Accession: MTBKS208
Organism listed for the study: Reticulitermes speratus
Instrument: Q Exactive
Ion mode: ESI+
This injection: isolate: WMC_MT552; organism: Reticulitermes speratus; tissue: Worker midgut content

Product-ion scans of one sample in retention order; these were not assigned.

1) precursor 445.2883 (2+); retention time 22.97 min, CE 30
ProductMz | norm. int.
--- | ---
73.0292 | 88
80.0553 | 70
87.0448 | 89
89.0605 | 999
91.5921 | 112
102.0681 | 123
133.0863 | 765
146.0938 | 57
149.1176 | 75
177.1122 | 212

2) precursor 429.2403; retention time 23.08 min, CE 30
ProductMz | norm. int.
--- | ---
54.0721 | 442
90.9771 | 999
199.0076 | 495
254.2095 | 613
311.2973 | 543
327.0763 | 798

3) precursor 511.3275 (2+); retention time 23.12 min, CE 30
ProductMz | norm. int.
--- | ---
87.0446 | 137
89.0606 | 999
91.5936 | 341
102.0686 | 142
103.0397 | 157
111.0811 | 145
133.0864 | 865
177.1127 | 321
265.2532 | 126
367.2844 | 275

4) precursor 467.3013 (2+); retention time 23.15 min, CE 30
ProductMz | norm. int.
--- | ---
73.0291 | 112
80.0553 | 91
87.0451 | 154
89.0606 | 999
91.5909 | 91
102.0683 | 131
133.0863 | 761
149.1176 | 89
155.0993 | 91
177.1125 | 317

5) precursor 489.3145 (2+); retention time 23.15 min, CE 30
ProductMz | norm. int.
--- | ---
73.0292 | 113
80.0555 | 107
87.0448 | 211
89.0606 | 999
91.5913 | 69
102.0682 | 128
133.0863 | 820
149.1174 | 135
155.0996 | 84
177.1124 | 326

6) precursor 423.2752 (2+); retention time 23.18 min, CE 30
ProductMz | norm. int.
--- | ---
89.0606 | 999
90.9774 | 132
91.5936 | 211
102.0683 | 260
133.0860 | 524
149.0231 | 145
177.1113 | 197
412.3090 | 127
432.4739 | 184
432.5324 | 135

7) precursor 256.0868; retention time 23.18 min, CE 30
ProductMz | norm. int.
--- | ---
128.9505 | 999
130.9788 | 574
131.9741 | 450
146.9613 | 472
156.0106 | 338
163.0748 | 504
163.9767 | 395
174.0210 | 733
186.9925 | 373
206.0227 | 321

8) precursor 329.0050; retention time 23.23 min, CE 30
ProductMz | norm. int.
--- | ---
98.9848 | 999
116.9953 | 40
159.0423 | 92
174.9922 | 100
176.9899 | 28
184.9699 | 193
220.9361 | 26
227.0166 | 60
254.8900 | 30
265.8788 | 31

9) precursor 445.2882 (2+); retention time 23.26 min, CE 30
ProductMz | norm. int.
--- | ---
73.0291 | 116
87.0447 | 100
89.0605 | 999
91.5932 | 94
102.0682 | 132
133.0862 | 773
134.0901 | 82
149.1180 | 92
177.1122 | 234
221.1386 | 112

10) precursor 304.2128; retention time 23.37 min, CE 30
ProductMz | norm. int.
--- | ---
69.0707 | 300
111.1174 | 999
112.1207 | 73
199.1696 | 65

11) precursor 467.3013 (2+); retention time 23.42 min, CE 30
ProductMz | norm. int.
--- | ---
73.0291 | 113
80.0553 | 99
87.0449 | 143
89.0605 | 999
91.5944 | 98
102.0682 | 121
124.0811 | 132
133.0863 | 806
155.0999 | 75
177.1127 | 294

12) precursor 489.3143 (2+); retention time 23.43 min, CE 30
ProductMz | norm. int.
--- | ---
73.0291 | 144
87.0446 | 143
89.0605 | 999
91.5913 | 147
102.0681 | 124
124.0816 | 91
133.0863 | 974
149.1173 | 69
177.1122 | 321
221.1387 | 107

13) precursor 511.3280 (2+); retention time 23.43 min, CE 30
ProductMz | norm. int.
--- | ---
73.0291 | 89
80.0552 | 81
87.0447 | 168
89.0605 | 999
91.5906 | 86
91.5957 | 99
133.0864 | 758
149.1176 | 122
177.1119 | 326
221.1393 | 82

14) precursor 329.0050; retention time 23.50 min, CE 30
ProductMz | norm. int.
--- | ---
80.9485 | 22
90.9772 | 32
98.9848 | 999
159.0421 | 80
174.9926 | 95
176.9893 | 56
184.9696 | 198
227.0160 | 39
308.1082 | 21

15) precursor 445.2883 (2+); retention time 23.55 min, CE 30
ProductMz | norm. int.
--- | ---
73.0290 | 109
80.0553 | 90
87.0450 | 125
89.0606 | 999
91.5910 | 73
91.5960 | 75
102.0685 | 158
133.0864 | 806
155.0999 | 98
177.1126 | 221

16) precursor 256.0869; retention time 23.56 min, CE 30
ProductMz | norm. int.
--- | ---
128.9505 | 905
130.9788 | 433
145.9663 | 421
146.9612 | 345
156.0108 | 446
163.0748 | 427
163.9764 | 518
174.0210 | 999
186.9926 | 392
247.6914 | 288

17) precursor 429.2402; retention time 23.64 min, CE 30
ProductMz | norm. int.
--- | ---
90.9771 | 999
99.9794 | 727
103.8892 | 641
120.0532 | 738

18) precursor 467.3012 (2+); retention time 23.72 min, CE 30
ProductMz | norm. int.
--- | ---
73.0290 | 88
80.0553 | 92
87.0448 | 155
89.0605 | 999
90.0633 | 74
91.5936 | 126
102.0681 | 130
124.0809 | 95
133.0863 | 761
177.1124 | 210

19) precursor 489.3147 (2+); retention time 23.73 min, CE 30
ProductMz | norm. int.
--- | ---
73.0289 | 100
80.0551 | 95
87.0446 | 145
89.0605 | 999
91.5936 | 76
102.0681 | 155
133.0863 | 694
149.1176 | 83
155.0993 | 98
177.1127 | 271

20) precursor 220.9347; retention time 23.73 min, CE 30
ProductMz | norm. int.
--- | ---
52.0319 | 113
58.0660 | 122
80.0608 | 117
87.0449 | 999
90.9774 | 804
111.0571 | 146
139.9639 | 260
163.0407 | 140
216.1534 | 142

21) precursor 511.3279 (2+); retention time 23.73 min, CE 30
ProductMz | norm. int.
--- | ---
71.9486 | 111
73.0290 | 146
89.0606 | 999
91.5907 | 240
102.0680 | 143
124.0812 | 100
133.0861 | 792
164.1023 | 102
177.1126 | 207
992.1182 | 105

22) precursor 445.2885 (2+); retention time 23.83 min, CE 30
ProductMz | norm. int.
--- | ---
73.0291 | 112
80.0554 | 117
87.0446 | 198
89.0606 | 999
102.0682 | 197
124.0811 | 100
133.0864 | 852
149.1171 | 101
177.1126 | 257
359.0301 | 86

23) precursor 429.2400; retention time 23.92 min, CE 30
ProductMz | norm. int.
--- | ---
53.5957 | 322
73.8551 | 385
74.3151 | 344
77.5124 | 333
90.9773 | 638
91.5911 | 999
127.7129 | 411
155.1913 | 359
178.3487 | 371
203.3641 | 398

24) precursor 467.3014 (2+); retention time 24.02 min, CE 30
ProductMz | norm. int.
--- | ---
73.0290 | 74
80.0553 | 108
87.0450 | 142
89.0606 | 999
90.0638 | 68
91.5932 | 112
102.0682 | 116
133.0864 | 767
155.0993 | 79
177.1125 | 306

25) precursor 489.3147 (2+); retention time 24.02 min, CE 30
ProductMz | norm. int.
--- | ---
73.0292 | 130
80.0551 | 69
87.0450 | 100
89.0605 | 999
91.5942 | 158
102.0684 | 90
124.0811 | 69
133.0863 | 789
149.1182 | 77
177.1125 | 244

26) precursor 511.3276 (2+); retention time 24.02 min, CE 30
ProductMz | norm. int.
--- | ---
71.3285 | 76
73.0292 | 138
87.0447 | 131
89.0606 | 999
91.5919 | 269
91.5971 | 77
117.0919 | 83
124.0811 | 109
133.0863 | 926
177.1128 | 303

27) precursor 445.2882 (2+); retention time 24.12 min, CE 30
ProductMz | norm. int.
--- | ---
73.0291 | 133
80.0553 | 208
87.0447 | 176
89.0606 | 999
91.5925 | 112
102.0680 | 133
124.0806 | 102
133.0865 | 857
177.1128 | 321
221.1392 | 98

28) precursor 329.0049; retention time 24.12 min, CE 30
ProductMz | norm. int.
--- | ---
90.9770 | 28
98.9848 | 999
159.0423 | 89
174.9926 | 100
176.9900 | 35
184.9694 | 172
227.0160 | 48
264.8735 | 29
276.1607 | 24
283.8855 | 30

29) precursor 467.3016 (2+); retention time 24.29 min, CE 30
ProductMz | norm. int.
--- | ---
73.0292 | 91
80.0554 | 147
87.0448 | 172
89.0606 | 999
102.0682 | 147
124.0812 | 98
133.0864 | 923
149.1175 | 98
177.1122 | 262
221.1381 | 85

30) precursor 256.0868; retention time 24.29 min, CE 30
ProductMz | norm. int.
--- | ---
128.9506 | 891
130.9786 | 561
131.9738 | 422
145.9659 | 422
146.9610 | 593
156.0101 | 425
163.9766 | 488
174.0210 | 999
186.9924 | 621
206.0235 | 383

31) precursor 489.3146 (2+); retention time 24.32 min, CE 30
ProductMz | norm. int.
--- | ---
73.0291 | 108
80.0556 | 73
87.0447 | 154
89.0604 | 999
91.5933 | 164
102.0680 | 168
124.0811 | 69
133.0863 | 722
177.1123 | 275
221.1387 | 80

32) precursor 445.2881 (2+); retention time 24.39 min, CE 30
ProductMz | norm. int.
--- | ---
73.0292 | 89
80.0552 | 78
87.0447 | 109
89.0604 | 999
91.5940 | 88
102.0679 | 151
133.0862 | 706
155.0993 | 74
177.1120 | 231
221.1379 | 103

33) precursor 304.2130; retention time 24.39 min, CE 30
ProductMz | norm. int.
--- | ---
69.0707 | 300
111.1174 | 999
112.1206 | 78
199.1695 | 66

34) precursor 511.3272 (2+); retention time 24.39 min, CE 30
ProductMz | norm. int.
--- | ---
73.0290 | 97
87.0446 | 164
89.0606 | 999
91.5912 | 241
102.0685 | 90
133.0862 | 789
149.1180 | 105
177.1127 | 252
221.1402 | 102
412.8674 | 88

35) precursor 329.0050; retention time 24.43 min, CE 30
ProductMz | norm. int.
--- | ---
90.9773 | 25
98.9848 | 999
143.8143 | 21
159.0421 | 97
174.9930 | 82
184.9693 | 206
185.9716 | 22
227.0166 | 29
264.8735 | 50
283.8890 | 27

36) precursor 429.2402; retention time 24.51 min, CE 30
ProductMz | norm. int.
--- | ---
52.5181 | 490
90.9772 | 858
91.5921 | 999
92.3351 | 539
93.7881 | 473
102.7499 | 509
158.4532 | 531
258.9348 | 586

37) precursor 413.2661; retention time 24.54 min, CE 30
ProductMz | norm. int.
--- | ---
90.9771 | 493
172.0871 | 286
226.9664 | 271
251.0044 | 802
269.0148 | 661
311.0607 | 325
358.8111 | 344
413.2664 | 999

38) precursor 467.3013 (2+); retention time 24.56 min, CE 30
ProductMz | norm. int.
--- | ---
73.0290 | 100
80.0553 | 86
87.0450 | 127
89.0605 | 999
102.0682 | 137
133.0863 | 795
149.1179 | 91
155.0996 | 76
177.1125 | 251
221.1381 | 80

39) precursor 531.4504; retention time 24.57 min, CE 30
ProductMz | norm. int.
--- | ---
96.9434 | 29
194.1153 | 999
195.1189 | 65
292.1132 | 28
388.1544 | 25

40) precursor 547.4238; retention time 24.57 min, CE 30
ProductMz | norm. int.
--- | ---
79.1997 | 132
91.5909 | 330
91.5956 | 141
97.6361 | 130
123.2934 | 165
187.2917 | 135
195.9418 | 119
210.0891 | 999
210.7079 | 138
303.5840 | 148

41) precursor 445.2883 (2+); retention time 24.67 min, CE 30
ProductMz | norm. int.
--- | ---
73.0290 | 154
80.0549 | 117
87.0446 | 139
89.0607 | 999
102.0681 | 140
124.0810 | 135
133.0862 | 943
149.1177 | 92
155.0994 | 155
177.1124 | 288

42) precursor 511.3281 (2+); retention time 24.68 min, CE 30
ProductMz | norm. int.
--- | ---
87.0446 | 150
89.0605 | 999
90.0644 | 110
91.5906 | 299
102.0679 | 161
133.0863 | 774
149.1178 | 127
177.1122 | 239
199.1264 | 94
425.2201 | 95

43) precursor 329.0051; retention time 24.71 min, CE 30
ProductMz | norm. int.
--- | ---
65.0267 | 20
90.9772 | 43
98.9847 | 999
116.9953 | 41
159.0421 | 122
174.9923 | 94
176.9901 | 26
184.9698 | 175
227.0164 | 62
264.8728 | 26

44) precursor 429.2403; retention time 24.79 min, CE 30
ProductMz | norm. int.
--- | ---
53.9482 | 701
90.9773 | 986
291.3570 | 810
327.0783 | 999
329.0972 | 868
375.3179 | 860

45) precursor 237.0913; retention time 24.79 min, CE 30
ProductMz | norm. int.
--- | ---
97.0084 | 296
106.9926 | 554
111.9849 | 157
125.0030 | 999
134.9871 | 342
149.0239 | 206
152.9977 | 768
167.0497 | 222
177.0341 | 140
195.0448 | 155

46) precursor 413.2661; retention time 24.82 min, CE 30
ProductMz | norm. int.
--- | ---
51.9802 | 312
55.9339 | 299
90.9775 | 530
220.2577 | 340
251.0040 | 677
269.0143 | 999
301.1417 | 542
311.0612 | 486
413.2666 | 972

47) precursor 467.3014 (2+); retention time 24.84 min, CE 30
ProductMz | norm. int.
--- | ---
73.0291 | 107
80.0554 | 117
87.0448 | 130
89.0606 | 999
102.0683 | 64
124.0812 | 128
133.0864 | 818
149.1171 | 69
177.1123 | 288
221.1391 | 122

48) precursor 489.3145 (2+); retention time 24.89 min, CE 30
ProductMz | norm. int.
--- | ---
73.0290 | 116
80.0553 | 160
87.0447 | 177
89.0606 | 999
91.5935 | 183
102.0682 | 161
107.0717 | 67
133.0862 | 862
177.1121 | 261
199.1257 | 78

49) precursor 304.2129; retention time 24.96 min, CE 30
ProductMz | norm. int.
--- | ---
69.0707 | 280
71.0499 | 20
111.1174 | 999
112.1207 | 74
199.1695 | 67

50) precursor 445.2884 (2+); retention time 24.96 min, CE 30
ProductMz | norm. int.
--- | ---
73.0290 | 138
80.0552 | 118
87.0446 | 128
89.0605 | 999
91.5913 | 82
102.0683 | 150
124.0813 | 83
133.0861 | 836
155.0994 | 94
177.1122 | 321

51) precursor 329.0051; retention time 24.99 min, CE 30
ProductMz | norm. int.
--- | ---
90.9776 | 46
98.9848 | 999
159.0425 | 109
174.9925 | 80
176.9895 | 35
184.9696 | 161
227.0164 | 43
311.0670 | 22

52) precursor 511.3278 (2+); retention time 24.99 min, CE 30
ProductMz | norm. int.
--- | ---
87.0446 | 104
89.0605 | 919
91.5916 | 267
102.0685 | 179
124.0815 | 127
133.0863 | 999
155.0993 | 105
177.1120 | 316
311.7291 | 100
723.5082 | 114

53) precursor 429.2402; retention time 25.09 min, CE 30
ProductMz | norm. int.
--- | ---
78.9025 | 594
90.9773 | 999
91.0739 | 610
112.9995 | 585
120.9565 | 551
142.9147 | 567
185.2023 | 542
327.0785 | 704

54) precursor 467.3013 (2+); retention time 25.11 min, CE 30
ProductMz | norm. int.
--- | ---
73.0290 | 144
80.0550 | 101
87.0448 | 116
89.0605 | 999
91.5925 | 125
102.0682 | 106
124.0810 | 66
133.0863 | 747
149.1175 | 78
177.1121 | 221

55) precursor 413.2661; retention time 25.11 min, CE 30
ProductMz | norm. int.
--- | ---
69.9628 | 297
90.9771 | 333
165.1972 | 319
251.0048 | 735
269.0152 | 678
320.7188 | 352
413.2667 | 999

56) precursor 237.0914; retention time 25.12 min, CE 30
ProductMz | norm. int.
--- | ---
97.0082 | 363
106.9926 | 527
111.9848 | 118
125.0030 | 999
134.9872 | 362
149.0239 | 203
152.9977 | 808
167.0494 | 264
177.0340 | 177
195.0448 | 133

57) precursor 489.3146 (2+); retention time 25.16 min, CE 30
ProductMz | norm. int.
--- | ---
73.0290 | 114
80.0555 | 90
87.0450 | 192
89.0605 | 999
91.5932 | 141
102.0682 | 107
124.0813 | 115
133.0862 | 878
134.0897 | 73
177.1124 | 275

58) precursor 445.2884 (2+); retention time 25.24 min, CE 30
ProductMz | norm. int.
--- | ---
73.0290 | 103
80.0552 | 121
87.0446 | 97
89.0606 | 999
91.5939 | 86
102.0683 | 153
124.0814 | 95
133.0863 | 730
177.1128 | 290
359.0299 | 78

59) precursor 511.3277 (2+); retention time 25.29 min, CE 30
ProductMz | norm. int.
--- | ---
80.0550 | 106
87.0449 | 192
89.0605 | 999
91.5931 | 193
102.0681 | 100
133.0864 | 795
177.1126 | 236
364.5370 | 83
946.7039 | 101
964.3166 | 110

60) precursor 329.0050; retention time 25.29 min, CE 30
ProductMz | norm. int.
--- | ---
90.9773 | 33
98.9848 | 999
159.0424 | 92
174.9925 | 78
176.9893 | 35
184.9695 | 161
227.0176 | 55
283.8883 | 26
327.3069 | 21

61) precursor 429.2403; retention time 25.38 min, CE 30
ProductMz | norm. int.
--- | ---
59.8821 | 445
75.5194 | 454
77.6964 | 457
91.3764 | 494
91.5935 | 999
128.7094 | 461
154.1495 | 546
160.6840 | 558
171.4258 | 513
270.9144 | 613

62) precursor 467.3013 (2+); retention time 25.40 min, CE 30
ProductMz | norm. int.
--- | ---
73.0291 | 101
80.0554 | 97
87.0449 | 156
89.0605 | 999
91.5914 | 93
102.0680 | 85
133.0863 | 788
149.1183 | 72
177.1123 | 310
221.1379 | 71

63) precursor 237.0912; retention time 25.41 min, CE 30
ProductMz | norm. int.
--- | ---
97.0084 | 353
106.9927 | 416
111.9848 | 134
125.0030 | 999
134.9873 | 330
149.0239 | 189
152.9979 | 696
167.0496 | 192
177.0340 | 130
195.0443 | 148

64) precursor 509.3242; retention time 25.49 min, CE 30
ProductMz | norm. int.
--- | ---
79.0849 | 460
80.6546 | 353
91.5901 | 999
91.5958 | 985
91.8154 | 403
417.8326 | 481

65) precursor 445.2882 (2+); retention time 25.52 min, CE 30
ProductMz | norm. int.
--- | ---
73.0292 | 104
80.0551 | 148
87.0445 | 81
89.0606 | 999
91.5904 | 98
91.5958 | 70
102.0683 | 115
124.0806 | 64
133.0863 | 860
177.1123 | 331

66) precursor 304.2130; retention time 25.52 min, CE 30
ProductMz | norm. int.
--- | ---
69.0707 | 302
71.0499 | 21
111.1174 | 999
112.1207 | 79
199.1697 | 65

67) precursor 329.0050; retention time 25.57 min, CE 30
ProductMz | norm. int.
--- | ---
57.0706 | 24
90.9774 | 22
98.9848 | 999
159.0422 | 118
174.9926 | 80
176.9891 | 55
184.9701 | 145
227.0177 | 45
312.3276 | 33

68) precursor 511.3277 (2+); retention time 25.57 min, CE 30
ProductMz | norm. int.
--- | ---
87.0447 | 92
89.0605 | 999
91.5912 | 261
133.0863 | 803
163.8599 | 83
177.1125 | 263
422.1454 | 102
456.3805 | 90
916.6102 | 96
1002.6611 | 94

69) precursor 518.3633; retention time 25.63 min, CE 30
ProductMz | norm. int.
--- | ---
55.9354 | 202
90.9487 | 206
181.0843 | 348
182.1543 | 200
223.0494 | 251
339.1989 | 329
357.2094 | 999
358.2129 | 166
375.2189 | 265
399.2583 | 217

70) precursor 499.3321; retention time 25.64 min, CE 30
ProductMz | norm. int.
--- | ---
55.9350 | 52
90.9484 | 141
113.9643 | 67
339.1978 | 295
357.2094 | 999
358.2124 | 180
375.2198 | 286
376.2222 | 82
399.2545 | 264
417.2642 | 68

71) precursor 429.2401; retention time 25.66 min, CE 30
ProductMz | norm. int.
--- | ---
65.9356 | 483
89.0932 | 612
121.9669 | 999
131.0648 | 678
138.0977 | 598
201.1574 | 652
315.8514 | 681

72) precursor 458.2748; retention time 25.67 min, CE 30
ProductMz | norm. int.
--- | ---
62.9156 | 789
186.0114 | 999
296.3606 | 996

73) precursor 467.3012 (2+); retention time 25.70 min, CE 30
ProductMz | norm. int.
--- | ---
73.0289 | 127
80.0553 | 110
87.0447 | 114
89.0606 | 999
91.5929 | 120
102.0682 | 113
124.0810 | 98
133.0864 | 747
149.1178 | 92
177.1127 | 263

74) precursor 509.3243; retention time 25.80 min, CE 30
ProductMz | norm. int.
--- | ---
60.0885 | 719
87.0167 | 815
112.1116 | 939
170.1715 | 960
232.0377 | 999
325.9941 | 930
367.8885 | 967
402.8368 | 980

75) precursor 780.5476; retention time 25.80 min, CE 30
ProductMz | norm. int.
--- | ---
83.0503 | 228
85.0295 | 493
129.0553 | 280
177.8443 | 267
191.1801 | 512
209.1911 | 999
227.2016 | 591
266.8319 | 227
390.1026 | 254
636.4766 | 313

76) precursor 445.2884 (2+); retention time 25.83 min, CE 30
ProductMz | norm. int.
--- | ---
73.0292 | 77
80.0555 | 104
87.0448 | 149
89.0606 | 999
91.5948 | 84
102.0683 | 111
133.0864 | 761
149.1178 | 80
177.1123 | 287
221.1389 | 82

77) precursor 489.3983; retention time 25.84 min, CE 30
ProductMz | norm. int.
--- | ---
57.0709 | 999
58.0742 | 107
73.0292 | 90
87.0449 | 107
89.0606 | 626
99.1176 | 177
133.0864 | 458
177.1119 | 123
327.2534 | 551
328.2571 | 294

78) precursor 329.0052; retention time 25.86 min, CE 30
ProductMz | norm. int.
--- | ---
90.9773 | 31
98.9849 | 999
159.0425 | 97
159.0539 | 21
168.8204 | 21
174.9927 | 79
176.9904 | 53
184.9696 | 113
227.0173 | 30
283.8858 | 29

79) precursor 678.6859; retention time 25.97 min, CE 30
ProductMz | norm. int.
--- | ---
83.0864 | 633
84.0893 | 425
97.1017 | 577
121.1014 | 468
127.0732 | 410
139.0729 | 999
277.1394 | 678
339.3454 | 962
340.3481 | 679
445.9780 | 392

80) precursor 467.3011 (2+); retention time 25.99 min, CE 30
ProductMz | norm. int.
--- | ---
73.0292 | 87
80.0552 | 141
87.0448 | 99
89.0606 | 999
102.0682 | 76
124.0812 | 70
133.0864 | 814
146.0946 | 66
177.1128 | 310
221.1388 | 80

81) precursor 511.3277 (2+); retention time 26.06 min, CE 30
ProductMz | norm. int.
--- | ---
73.0292 | 162
80.0552 | 115
87.0446 | 247
89.0606 | 999
91.5903 | 155
91.5962 | 206
133.0864 | 854
134.0901 | 112
177.1128 | 365
199.1250 | 114

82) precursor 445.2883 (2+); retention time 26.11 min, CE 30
ProductMz | norm. int.
--- | ---
73.0291 | 91
80.0552 | 136
87.0447 | 126
89.0605 | 999
91.5921 | 105
102.0683 | 70
124.0809 | 90
133.0862 | 719
149.1170 | 103
177.1126 | 316

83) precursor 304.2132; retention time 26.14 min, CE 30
ProductMz | norm. int.
--- | ---
69.0707 | 300
71.0499 | 22
111.1174 | 999
112.1207 | 78
199.1696 | 69

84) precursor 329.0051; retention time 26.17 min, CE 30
ProductMz | norm. int.
--- | ---
90.9774 | 35
98.9847 | 999
113.0323 | 21
159.0422 | 75
174.9923 | 75
176.9892 | 43
184.9700 | 170
227.0168 | 42
269.0616 | 23
276.7831 | 21

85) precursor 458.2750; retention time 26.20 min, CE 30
ProductMz | norm. int.
--- | ---
122.9247 | 999
139.9948 | 934

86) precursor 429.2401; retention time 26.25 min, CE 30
ProductMz | norm. int.
--- | ---
64.0733 | 751
218.9901 | 970
226.7619 | 999
342.8098 | 958

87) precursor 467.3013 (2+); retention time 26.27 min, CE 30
ProductMz | norm. int.
--- | ---
73.0291 | 107
80.0551 | 127
87.0448 | 108
89.0605 | 999
91.5948 | 94
102.0684 | 104
133.0862 | 809
149.1178 | 74
155.0993 | 81
177.1129 | 236

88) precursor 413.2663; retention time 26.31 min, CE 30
ProductMz | norm. int.
--- | ---
90.9773 | 482
99.8655 | 363
135.8952 | 324
209.9841 | 361
251.0041 | 734
269.0153 | 999
301.1409 | 488
311.0599 | 391
413.2653 | 939

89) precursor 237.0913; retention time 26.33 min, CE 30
ProductMz | norm. int.
--- | ---
97.0083 | 361
106.9927 | 500
111.9849 | 108
125.0030 | 999
134.9870 | 352
149.0239 | 184
152.9977 | 866
167.0497 | 240
177.0340 | 150
195.0445 | 158

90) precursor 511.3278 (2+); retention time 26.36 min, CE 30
ProductMz | norm. int.
--- | ---
73.0289 | 116
87.0445 | 109
89.0605 | 999
91.5907 | 229
91.5966 | 158
124.0811 | 126
133.0864 | 721
146.0946 | 112
177.1128 | 199
792.2799 | 95

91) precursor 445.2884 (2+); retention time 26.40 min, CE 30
ProductMz | norm. int.
--- | ---
73.0290 | 97
80.0552 | 123
87.0448 | 101
89.0605 | 999
91.5921 | 98
102.0682 | 129
133.0863 | 739
155.1004 | 64
177.1129 | 274
333.4775 | 58

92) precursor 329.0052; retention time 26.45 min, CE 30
ProductMz | norm. int.
--- | ---
98.9848 | 999
147.0523 | 22
157.1249 | 22
159.0422 | 93
161.8897 | 21
174.9922 | 72
176.9895 | 38
184.9700 | 165
227.0163 | 37
265.8773 | 27

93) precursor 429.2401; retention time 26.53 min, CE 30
ProductMz | norm. int.
--- | ---
74.9681 | 761
90.9771 | 999
118.0505 | 816
216.2256 | 743
326.8279 | 807

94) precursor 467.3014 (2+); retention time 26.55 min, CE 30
ProductMz | norm. int.
--- | ---
73.0291 | 110
80.0553 | 82
87.0448 | 103
89.0606 | 999
102.0684 | 111
124.0811 | 99
133.0863 | 796
149.1171 | 68
155.0994 | 65
177.1120 | 260

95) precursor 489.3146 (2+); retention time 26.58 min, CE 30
ProductMz | norm. int.
--- | ---
80.0552 | 110
87.0448 | 104
89.0605 | 999
91.5948 | 136
102.0684 | 198
124.0811 | 108
133.0864 | 819
177.1125 | 236
327.2528 | 363
328.2567 | 138

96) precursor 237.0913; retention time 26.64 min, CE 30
ProductMz | norm. int.
--- | ---
97.0083 | 312
106.9926 | 503
125.0030 | 999
134.9871 | 440
149.0238 | 240
152.9978 | 853
167.0498 | 223
177.0340 | 185
179.1428 | 121
195.0442 | 138

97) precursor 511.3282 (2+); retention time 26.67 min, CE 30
ProductMz | norm. int.
--- | ---
80.0556 | 134
87.0448 | 93
89.0605 | 999
91.5905 | 141
91.5964 | 143
102.0685 | 189
124.0806 | 93
133.0863 | 936
177.1121 | 200
839.0452 | 95

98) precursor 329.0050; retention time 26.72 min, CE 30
ProductMz | norm. int.
--- | ---
90.9771 | 28
98.9848 | 999
159.0420 | 87
174.9930 | 90
176.9897 | 51
184.9699 | 155
227.0173 | 32

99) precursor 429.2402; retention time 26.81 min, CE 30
ProductMz | norm. int.
--- | ---
69.0348 | 380
81.9500 | 477
90.9775 | 999
271.1709 | 486

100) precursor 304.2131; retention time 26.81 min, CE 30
ProductMz | norm. int.
--- | ---
69.0706 | 304
111.1174 | 999
112.1206 | 78
199.1694 | 65
